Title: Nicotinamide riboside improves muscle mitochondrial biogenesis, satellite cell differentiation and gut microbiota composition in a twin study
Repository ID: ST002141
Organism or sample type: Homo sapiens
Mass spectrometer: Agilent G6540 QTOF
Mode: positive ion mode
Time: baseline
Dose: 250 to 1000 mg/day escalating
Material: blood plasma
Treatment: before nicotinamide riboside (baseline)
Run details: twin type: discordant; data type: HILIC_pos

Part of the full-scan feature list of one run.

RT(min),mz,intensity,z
0.95,326.198,9.0e2,-
0.95,325.202,6.6e2,-
0.95,496.171,5.7e2,-
0.95,206.080,4.6e2,-
0.95,128.079,4.0e2,-
0.96,751.573,1.1e3,1
0.96,466.246,1.0e3,-
0.96,242.223,7.9e2,-
0.96,451.167,7.6e2,-
0.96,833.649,7.5e2,-
0.96,490.229,6.8e2,-
0.96,171.149,5.8e2,-
0.96,59.060,5.6e2,-
0.96,365.346,5.6e2,-
0.96,426.359,4.5e2,-
0.96,408.178,4.1e2,-
0.96,185.092,3.9e2,-
0.96,366.374,3.9e2,-
0.97,412.307,2.1e3,1
0.97,133.077,5.7e2,-
0.97,688.529,4.9e2,-
0.97,155.117,4.7e2,-
0.97,319.285,4.4e2,-
0.97,181.169,4.0e2,-
0.97,290.284,3.8e2,-
0.98,330.228,1.7e3,-
0.98,227.175,1.4e3,-
0.98,331.234,1.1e3,-
0.98,356.244,7.3e2,-
0.98,713.557,5.5e2,-
0.98,137.070,3.9e2,-
0.99,342.185,2.1e3,2
0.99,105.954,1.5e3,-
0.99,241.093,1.3e3,-
0.99,114.055,1.2e3,-
0.99,312.326,1.2e3,-
0.99,282.280,8.2e2,-
0.99,312.155,7.9e2,-
0.99,378.326,7.3e2,-
1.00,699.544,1.9e3,1
1.00,723.541,1.8e3,1
1.00,772.585,8.9e2,-
1.00,410.290,8.3e2,-
1.00,340.352,7.1e2,-
1.00,122.054,6.2e2,-
1.00,210.160,5.7e2,-
1.00,206.189,4.9e2,-
1.00,218.078,4.6e2,-
1.00,422.348,4.2e2,-
1.00,827.669,4.0e2,-
1.00,429.338,3.8e2,-
1.01,244.191,1.7e3,-
1.01,739.514,1.2e3,1
1.01,111.091,1.1e3,-
1.01,1404.125,1.0e3,-
1.01,828.438,8.1e2,-
1.01,410.348,5.7e2,-
1.01,800.481,3.8e2,-
1.02,100.112,7.2e2,-
1.02,440.381,4.8e2,-
1.02,830.435,3.7e2,-
1.03,384.274,1.4e3,1
1.03,262.253,7.3e2,-
1.03,590.453,5.6e2,-
1.04,322.284,7.7e2,-
1.04,513.816,7.6e2,-
1.04,102.066,7.0e2,-
1.04,316.321,5.9e2,-
1.05,707.491,8.3e2,-
1.05,1378.107,6.9e2,1
1.05,730.536,4.4e2,-
1.06,779.537,8.9e2,-
1.06,1405.130,8.9e2,1
1.06,105.034,6.0e2,-
1.06,339.014,4.9e2,-
1.06,1376.093,4.6e2,1
1.06,753.517,4.0e2,-
1.07,418.207,1.8e3,-
1.07,132.102,1.5e3,-
1.07,199.129,7.8e2,-
1.07,792.459,6.1e2,-
1.07,356.194,5.0e2,-
1.07,692.573,4.3e2,-
1.07,181.170,4.2e2,-
1.07,802.488,3.8e2,1
1.08,398.373,7.6e2,1
1.08,124.999,6.6e2,-
1.08,266.221,6.5e2,-
1.08,573.849,6.0e2,-
1.08,314.230,4.3e2,-
1.08,394.208,4.2e2,-
1.09,687.543,2.0e3,1
1.09,248.167,1.1e3,-
1.09,382.258,9.4e2,-
1.09,242.221,7.7e2,-
1.09,213.195,6.5e2,-
1.09,562.424,5.3e2,-
1.09,536.407,4.2e2,-
1.10,513.419,8.8e2,-
1.10,713.498,8.1e2,-
1.10,347.315,6.0e2,-
1.10,585.475,5.5e2,-
1.10,770.601,4.6e2,-
1.10,528.433,3.9e2,-
1.11,697.524,1.2e3,1
1.11,370.249,1.1e3,-
1.11,377.186,8.7e2,-
1.11,227.155,7.3e2,-
1.11,199.084,6.1e2,-
1.11,319.286,5.4e2,-
1.11,289.292,4.8e2,-
1.11,199.181,4.6e2,-
1.11,157.169,4.6e2,-
1.11,155.117,4.3e2,-
1.12,330.226,1.4e3,-
1.12,488.276,1.1e3,-
1.12,659.513,7.0e2,-
1.12,454.375,6.1e2,-
1.12,147.982,5.7e2,-
1.12,193.143,4.4e2,-
1.13,308.294,1.6e3,1
1.13,434.783,9.4e2,2
1.13,285.298,9.3e2,-
1.13,185.092,9.2e2,-
1.13,333.300,8.7e2,-
1.13,633.495,6.2e2,-
1.13,133.077,6.1e2,-
1.13,365.343,5.4e2,-
1.13,266.224,4.6e2,-
1.13,138.055,4.0e2,-
1.13,140.107,3.9e2,-
1.14,645.498,2.0e3,1
1.14,164.104,1.1e3,-
1.14,588.363,9.3e2,-
1.14,363.309,7.8e2,-
1.14,279.161,5.4e2,-
1.14,64.016,4.3e2,-
1.14,601.466,4.2e2,-
1.15,272.186,2.0e3,-
1.15,649.519,9.0e2,-
1.15,378.325,7.2e2,-
1.15,271.203,5.7e2,-
1.15,688.521,5.1e2,-
1.15,472.373,3.8e2,-
1.16,105.954,1.6e3,-
1.16,626.303,1.0e3,-
1.16,131.163,5.4e2,-
1.16,606.295,4.3e2,-
1.17,572.369,2.0e3,-
1.17,194.119,1.5e3,-
1.17,293.193,7.3e2,-
1.17,391.286,6.2e2,-
1.17,381.341,5.9e2,-
1.17,280.239,4.8e2,-
1.17,586.375,4.8e2,-
1.17,601.471,4.8e2,-
1.18,538.387,1.1e3,-
1.18,74.096,1.1e3,-
1.18,608.464,7.7e2,1
1.18,297.253,7.2e2,-
1.18,122.081,6.0e2,-
1.18,58.065,5.6e2,-
1.18,385.349,5.2e2,-
1.18,794.599,4.8e2,-
1.18,408.330,4.3e2,-
1.19,302.197,2.0e3,-
1.19,619.481,1.7e3,1
1.19,676.286,1.2e3,-
1.19,346.259,1.1e3,-
1.19,582.295,8.0e2,-
1.19,251.183,5.4e2,-
1.19,563.331,4.8e2,-
1.19,364.144,4.2e2,-
1.19,835.605,3.9e2,-
1.20,206.113,1.3e3,-
1.20,606.450,1.2e3,-
1.20,613.257,1.2e3,1
1.20,541.450,8.3e2,-
1.20,203.064,7.5e2,-
1.20,356.243,5.7e2,-
1.20,710.209,4.5e2,-
1.20,406.198,4.5e2,-
1.20,515.409,4.0e2,-
1.21,336.317,9.9e2,-
1.21,168.123,6.6e2,-
1.21,365.347,5.4e2,-
1.21,90.935,5.4e2,-
1.21,623.287,4.1e2,-
1.22,288.290,2.0e3,1
1.22,1068.706,2.0e3,-
1.22,617.468,5.6e2,-
1.22,176.143,4.8e2,-
1.23,562.326,2.1e3,1
1.23,428.337,1.1e3,-
1.23,425.366,9.3e2,-
1.23,580.433,9.1e2,-
1.23,266.223,6.8e2,-
1.23,229.198,6.1e2,-
1.23,428.383,5.9e2,-
1.23,256.175,5.7e2,-
1.23,391.342,5.7e2,-
1.23,746.570,5.1e2,-
1.23,169.133,5.0e2,-
1.23,1281.933,4.9e2,-
1.23,213.121,4.6e2,-
1.23,959.685,4.3e2,-
1.24,504.346,1.2e3,1
1.24,1023.678,8.3e2,1
1.24,621.274,8.2e2,-
1.24,732.343,7.9e2,-
1.24,659.515,4.9e2,-
1.24,156.112,4.9e2,-
1.25,439.382,1.5e3,-
1.25,585.375,1.4e3,-
1.25,243.133,7.2e2,-
1.26,258.171,2.1e3,-
1.26,578.419,1.5e3,1
1.26,591.319,1.1e3,-
1.26,594.485,1.0e3,-
1.26,503.333,8.9e2,-
1.26,593.336,8.5e2,-
1.26,609.229,7.1e2,-
1.26,576.403,7.1e2,-
1.26,595.486,6.7e2,-
1.26,251.155,4.5e2,-
1.26,422.346,4.4e2,-
1.26,272.232,4.3e2,-
1.27,558.296,2.1e3,1
1.27,596.369,1.9e3,1
1.27,598.388,1.7e3,1
1.27,227.174,1.6e3,-
1.27,1029.688,1.5e3,1
1.27,502.329,1.4e3,-
1.27,590.455,1.2e3,1
1.27,537.535,1.2e3,1
1.27,276.197,1.0e3,-
1.27,719.569,8.8e2,-
1.27,409.372,8.1e2,-
1.27,619.257,8.0e2,-
1.27,717.555,7.0e2,1
1.28,566.455,1.5e3,1
1.28,975.678,1.4e3,1
1.28,1006.695,8.6e2,-
1.28,615.487,6.8e2,-
1.28,1055.641,6.1e2,-
1.28,1534.995,4.1e2,-
1.28,349.296,3.8e2,-
1.29,1037.657,1.8e3,1
1.29,595.258,1.2e3,-
1.29,466.329,1.1e3,-
1.29,152.071,7.1e2,-
1.29,199.131,7.0e2,-
1.29,574.318,6.4e2,-
1.29,1277.905,4.8e2,1
1.30,128.082,1.0e3,-
1.30,282.280,8.9e2,-
1.30,1253.902,8.4e2,-
1.31,1135.673,1.3e3,1
1.31,590.321,1.2e3,-
1.31,585.229,7.2e2,-
1.31,923.014,7.2e2,-
1.31,193.142,6.1e2,-
1.31,122.052,6.1e2,-
1.31,1086.660,5.1e2,-
1.32,336.311,1.1e3,-
1.32,590.383,1.1e3,-
1.32,1062.655,1.0e3,-
1.32,1059.748,5.7e2,-
1.32,606.295,5.5e2,-
1.32,672.525,4.4e2,-
1.33,167.093,1.7e3,-
1.33,1073.746,1.4e3,1
1.33,582.294,1.1e3,-
1.33,143.118,1.0e3,-
1.33,1305.935,3.8e2,-
1.34,623.287,8.5e2,-
1.34,776.514,8.2e2,-
1.34,562.425,5.5e2,-
1.35,1072.727,1.9e3,-
1.35,72.043,5.4e2,-
1.35,174.126,4.3e2,-
1.36,1589.047,1.5e3,1
1.36,136.049,1.1e3,-
1.36,139.050,1.1e3,-
1.36,152.022,6.6e2,-
1.36,541.446,5.0e2,-
1.36,582.424,4.4e2,-
1.37,302.197,2.0e3,-
1.37,172.119,1.7e3,-
1.37,1083.669,7.0e2,-
1.38,672.289,1.6e3,1
1.38,534.356,1.3e3,1
1.38,621.271,9.9e2,-
1.38,1587.027,9.1e2,1
1.38,292.047,8.7e2,-
1.38,339.289,8.3e2,-
1.38,1085.655,7.3e2,-
1.38,1071.164,5.2e2,-
1.39,396.162,1.1e3,-
1.39,1055.703,7.3e2,-
1.39,767.516,6.8e2,-
1.39,330.227,6.7e2,-
1.39,219.013,6.4e2,-
1.39,1051.679,5.2e2,-
1.40,1585.015,1.2e3,-
1.40,1053.688,9.0e2,-
1.40,1582.998,7.3e2,-
1.40,526.864,5.6e2,-
1.40,619.257,5.3e2,-
1.40,1057.720,4.3e2,-
1.41,1104.601,1.3e3,1
1.41,337.274,9.6e2,-
1.41,1094.604,5.0e2,-
1.41,1068.141,4.4e2,-
1.42,963.640,1.8e3,-
1.42,1055.644,9.0e2,1
1.42,765.504,6.9e2,-
1.42,582.260,5.6e2,-
1.42,1556.987,5.5e2,1
1.42,623.441,4.3e2,-
1.43,578.393,9.9e2,-
1.43,521.136,8.6e2,-
1.43,1053.634,7.3e2,-
1.43,1277.899,5.4e2,-
1.43,1279.914,4.7e2,1
1.43,237.234,3.8e2,-
1.44,1532.987,8.7e2,1
1.44,338.279,5.1e2,-
1.45,313.273,1.7e3,1
1.45,255.144,1.5e3,-
1.45,1032.134,7.0e2,-
1.45,599.437,6.8e2,-
1.45,257.113,6.5e2,-
1.45,318.226,4.7e2,-
1.47,1508.991,1.8e3,1
1.47,1030.129,9.7e2,-
1.47,782.459,7.7e2,2
1.47,1278.296,5.0e2,-
1.48,104.106,1.5e3,-
1.48,1019.132,1.4e3,-
1.48,385.275,1.4e3,-
1.48,1484.987,1.1e3,1
1.48,1044.586,9.3e2,1
1.48,770.463,6.6e2,1
1.48,186.124,6.5e2,-
1.48,200.141,6.3e2,-
1.48,1035.641,5.9e2,-
1.48,283.239,4.4e2,-
1.49,384.774,1.5e3,-
1.49,595.257,1.3e3,1
1.49,192.137,9.1e2,-
1.49,1253.900,6.5e2,1
1.49,495.047,4.1e2,-
1.50,208.134,1.5e3,-
1.50,532.282,7.7e2,1
1.50,476.313,6.7e2,-
1.50,251.184,4.1e2,-
1.50,223.216,4.1e2,-
1.51,506.323,1.3e3,-
1.51,585.228,8.0e2,-
1.51,999.644,7.1e2,1
1.51,469.395,6.1e2,-
1.51,220.134,6.0e2,-
1.51,234.096,4.6e2,-
1.51,540.308,4.5e2,-
1.51,199.130,4.3e2,-
1.51,702.546,4.2e2,-
1.51,560.301,4.2e2,-
1.52,504.308,1.3e3,-
1.52,640.317,1.3e3,-
1.52,243.206,6.4e2,-
1.52,834.600,5.1e2,-
1.52,385.775,4.0e2,-
1.53,504.339,1.5e3,-
1.53,527.432,9.2e2,-
1.53,239.151,7.2e2,-
1.53,631.178,5.1e2,-
1.53,704.578,4.2e2,-
1.53,119.089,4.0e2,-
1.53,346.131,3.8e2,-
1.54,480.309,1.9e3,1
1.54,154.062,1.2e3,-
1.54,244.191,1.1e3,-
1.54,311.314,1.1e3,-
1.54,276.196,9.4e2,-
1.54,181.083,8.9e2,-
1.54,574.316,8.6e2,-
1.54,428.337,8.6e2,-
1.54,538.539,8.1e2,-
1.54,203.065,6.3e2,-
1.54,711.101,5.2e2,-
1.54,162.128,5.0e2,-
1.54,111.055,4.8e2,-
1.54,307.143,4.7e2,-
1.54,632.179,4.4e2,-
1.55,195.123,1.7e3,-
1.55,212.143,1.2e3,-
1.55,226.180,9.3e2,-
1.55,266.223,8.3e2,-
1.55,159.028,7.3e2,-
